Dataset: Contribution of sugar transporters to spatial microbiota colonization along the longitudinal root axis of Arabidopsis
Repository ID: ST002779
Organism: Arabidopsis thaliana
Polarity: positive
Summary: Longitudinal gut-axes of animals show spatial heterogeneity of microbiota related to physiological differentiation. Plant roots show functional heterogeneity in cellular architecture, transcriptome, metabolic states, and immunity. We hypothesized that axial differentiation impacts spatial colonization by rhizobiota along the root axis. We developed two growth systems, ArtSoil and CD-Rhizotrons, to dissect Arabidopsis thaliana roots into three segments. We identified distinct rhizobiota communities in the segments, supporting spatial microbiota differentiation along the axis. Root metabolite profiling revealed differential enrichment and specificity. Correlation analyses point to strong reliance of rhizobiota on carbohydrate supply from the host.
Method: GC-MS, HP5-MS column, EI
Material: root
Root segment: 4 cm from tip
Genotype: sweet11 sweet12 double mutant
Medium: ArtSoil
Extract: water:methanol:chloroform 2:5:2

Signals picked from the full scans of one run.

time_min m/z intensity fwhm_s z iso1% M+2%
11.39 131.1 1.2e4 2 - - -
11.40 314.1 2.0e4 2 1 29 14
11.46 278.2 2.2e4 2 1 24 8
11.46 263.2 1.4e5 2 1 23 7
11.51 239.0 1.8e4 2 1 23 12
11.62 221.1 3.0e4 2 1 24 15
11.63 207.0 1.4e4 3 1 21 17
11.79 383.2 2.5e4 2 1 27 13
11.79 363.1 2.1e4 2 1 24 6
11.80 148.1 1.8e5 2 1 15 1
11.80 133.1 1.5e4 2 - - -
11.81 174.1 8.5e4 2 1 15 5
11.93 159.1 1.4e4 2 1 18 7
12.04 342.1 3.5e4 1 1 35 17
12.04 239.0 2.6e4 1 1 23 8
12.18 156.1 2.2e4 2 1 18 15
12.18 246.1 1.3e5 2 1 22 10
12.18 73.1 4.5e4 2 1 13 -
12.18 128.1 2.7e4 2 - - -
12.18 230.1 1.4e4 2 1 26 16
12.27 192.1 1.8e4 2 1 21 6
12.28 96.1 2.8e4 2 - - -
12.28 218.1 2.6e4 2 1 19 8
12.28 61.0 1.8e4 2 - - -
12.28 138.1 1.1e4 2 1 17 -
12.35 174.1 1.7e4 2 1 17 11
12.39 257.2 1.1e4 2 1 20 10
12.67 116.1 4.0e4 1 - - -
12.67 73.1 5.9e4 2 - - -
12.67 231.1 4.0e4 2 1 23 12
12.67 141.1 2.2e4 2 1 19 13
12.67 132.1 2.1e4 2 - - -
12.67 188.1 1.9e4 1 - - -
12.67 131.0 1.2e4 2 - - -
12.67 117.1 1.1e4 2 - - -
12.82 103.1 1.5e4 2 1 12 12
12.82 217.1 1.8e4 2 1 21 12
12.82 307.1 1.2e4 2 1 29 13
12.86 156.1 1.5e4 2 - - -
12.86 173.1 2.3e4 2 1 14 7
12.90 268.1 1.8e4 2 1 24 11
12.90 199.1 1.4e4 2 1 19 8
12.91 292.2 1.2e4 2 1 30 8
12.92 277.2 2.6e4 2 1 23 -
12.96 97.1 1.7e4 2 1 13 21
13.02 100.1 1.5e4 2 - - -
13.03 73.1 4.0e4 2 - - -
13.04 204.1 4.1e4 1 1 19 9
13.04 217.1 3.9e4 2 1 21 11
13.04 333.1 1.1e4 1 1 31 16
13.08 221.1 1.3e4 2 1 24 15
13.25 227.1 1.2e4 2 1 27 -
13.26 217.1 2.2e5 2 - - -
13.26 147.0 1.8e5 3 1 16 9
13.26 73.1 1.5e5 2 1 10 -
13.26 205.1 1.1e5 2 1 22 13
13.26 319.2 1.0e5 2 1 31 15
13.26 103.1 8.1e4 2 1 11 5
13.26 218.1 5.9e4 2 - - -
13.26 189.1 4.6e4 2 1 21 -
13.26 204.1 4.1e4 2 - - -
13.26 117.0 3.2e4 2 - - -
13.26 219.1 2.4e4 2 1 19 27
13.26 203.1 2.1e4 2 - - -
13.26 191.1 2.1e4 2 1 19 9
13.26 133.0 2.1e4 2 - - -
13.26 243.1 1.7e4 2 - - -
13.26 131.0 1.3e4 3 - - -
13.26 317.1 1.2e4 2 - - -
13.26 157.0 1.1e4 2 - - -
13.26 307.1 7.0e4 2 1 28 14
13.26 129.0 5.5e4 2 - - -
13.26 277.1 2.0e4 2 1 31 17
13.26 332.2 1.6e4 2 - - -
13.26 101.0 1.8e4 2 - - -
13.26 130.0 1.3e4 2 - - -
13.27 128.0 3.9e4 2 - - -
13.27 171.0 2.5e4 2 1 15 5
13.27 146.1 2.0e4 2 - - -
13.27 127.0 1.4e4 4 - - -
13.27 186.1 7.0e4 2 1 15 -
13.27 155.0 6.7e4 2 1 20 -
13.43 117.0 1.8e4 2 1 15 10
13.50 171.0 2.0e4 2 1 20 14
13.50 100.0 1.1e4 2 - - -
13.51 243.1 1.9e4 2 1 24 -
13.52 292.1 1.6e4 2 1 30 17
13.52 217.1 3.1e4 2 - - -
13.52 333.1 1.6e4 2 - - -
13.52 103.0 1.4e4 2 1 12 -
13.52 205.1 2.6e4 2 1 21 27
13.53 299.1 3.4e4 2 1 25 -
13.53 357.1 2.8e4 2 1 29 15
13.56 156.1 2.4e5 1 1 15 5
13.56 73.1 1.3e5 2 1 12 -
13.56 155.1 1.2e5 2 - - -
13.56 245.1 7.6e4 2 1 23 9
13.56 203.1 3.3e4 2 - - -
13.56 131.0 2.2e4 2 - - -
13.56 128.0 2.0e4 2 - - -
13.56 347.2 1.9e4 2 1 35 21
13.56 229.1 1.5e4 2 - - -
13.56 145.1 1.4e4 1 - - -
13.56 133.0 1.3e4 3 - - -
13.56 227.1 1.2e4 2 - - -
13.56 139.1 1.1e4 2 - - -
13.56 100.0 1.1e4 2 - - -
13.56 149.0 1.4e4 5 1 13 9
13.56 126.0 1.4e4 2 - - -
13.57 217.1 2.0e5 1 - - -
13.57 218.1 5.3e4 2 - - -
13.57 232.1 2.2e4 2 - - -
13.57 219.1 2.1e4 2 1 21 -
13.57 305.1 1.2e4 2 1 29 18
13.58 450.2 1.9e4 1 1 42 25
13.58 191.1 1.2e4 2 1 22 14
13.75 292.1 1.1e4 2 1 33 18
13.82 77.0 1.4e4 3 - - -
13.82 214.1 1.3e4 2 1 19 -
13.85 334.2 1.1e4 2 1 33 16
13.97 191.1 1.1e4 2 1 21 16
13.97 204.1 2.2e4 2 1 21 8
14.01 273.1 7.8e4 2 1 24 11
14.01 73.1 4.8e4 3 - - -
14.01 347.1 1.9e4 2 1 32 20
14.01 375.1 1.9e4 2 1 32 19
14.01 363.1 1.7e4 2 1 34 22
14.08 285.2 2.2e4 2 1 29 7
14.08 117.0 2.1e4 2 - - -
14.08 258.2 1.5e4 2 1 22 7
14.11 118.1 2.4e4 2 - - -
14.11 224.1 2.0e4 2 1 21 6
14.11 209.1 2.2e4 2 1 19 -
14.28 73.1 1.2e5 2 1 11 -
14.28 157.0 6.8e4 2 1 13 6
14.28 231.0 1.1e4 2 1 27 15
14.29 173.0 9.2e4 2 1 14 6
14.29 316.1 5.8e4 2 1 26 10
14.29 245.1 3.5e4 2 - - -
14.29 129.0 2.3e4 2 - - -
14.29 290.1 2.0e4 2 1 24 12
14.29 246.1 1.5e4 2 - - -
14.29 133.0 1.4e4 2 - - -
14.36 264.1 1.2e4 2 1 25 11
14.44 228.1 2.5e4 2 1 20 6
14.44 129.0 1.3e4 2 - - -
14.50 173.0 2.0e4 2 1 17 8
14.50 157.0 1.4e4 2 1 16 9
14.51 316.1 1.1e4 2 1 30 12
14.53 103.0 1.2e4 3 1 14 -
14.53 307.1 1.1e4 2 1 30 13
14.59 217.1 3.1e4 3 1 23 -
14.59 205.1 2.2e4 2 1 21 -
14.59 275.1 1.5e4 2 1 25 25
14.59 219.1 1.2e4 2 - - -
14.59 292.1 1.1e4 2 1 34 16
14.59 103.0 1.3e4 3 1 14 -
14.59 157.0 1.1e4 2 - - -
14.59 131.0 1.5e4 2 - - -
14.59 133.0 1.2e4 2 - - -
14.60 331.2 2.3e5 1 1 31 16
14.60 73.1 1.8e5 2 1 11 -
14.60 188.1 8.1e4 2 - - -
14.60 431.2 6.2e4 1 1 37 24
14.60 187.1 6.2e4 2 - - -
14.60 243.1 5.2e4 2 1 23 29
14.60 189.1 4.7e4 2 - - -
14.60 100.0 4.4e4 2 - - -
14.60 201.1 3.2e4 2 - - -
14.60 261.1 2.9e4 2 1 26 14
14.60 171.1 2.7e4 2 - - -
14.60 316.1 2.5e4 1 - - -
14.60 146.1 2.1e4 2 - - -
14.60 173.1 1.9e4 2 - - -
14.60 356.1 1.7e4 1 - - -
14.60 330.2 1.6e4 2 - - -
14.60 130.0 1.4e4 2 - - -
14.60 172.1 1.3e4 2 - - -
14.60 258.1 1.3e4 2 - - -
14.60 190.1 1.2e4 2 - - -
14.60 174.0 1.2e4 2 - - -
14.60 72.1 1.1e4 2 - - -
14.60 446.2 6.0e4 1 1 40 21
14.60 357.1 2.2e4 1 - - -
14.64 518.3 2.4e4 2 1 50 28
14.64 428.2 1.5e4 2 1 45 27
14.68 191.1 1.5e4 2 - - -
14.70 204.1 8.2e4 2 - - -
14.75 173.0 1.1e4 2 - - -
14.75 319.2 1.4e6 2 1 31 15
14.75 205.1 9.4e5 2 1 19 10
14.75 73.1 6.9e5 2 1 9 11
14.75 147.1 5.9e5 2 1 16 10
14.75 160.1 4.8e5 2 1 17 5
14.75 217.1 4.1e5 2 1 22 10
14.75 103.1 1.7e5 2 1 10 18
14.75 157.0 1.6e5 2 1 19 9
14.75 129.0 1.4e5 2 - - -
14.75 229.1 1.2e5 2 1 27 -
14.75 117.0 1.1e5 2 1 10 9
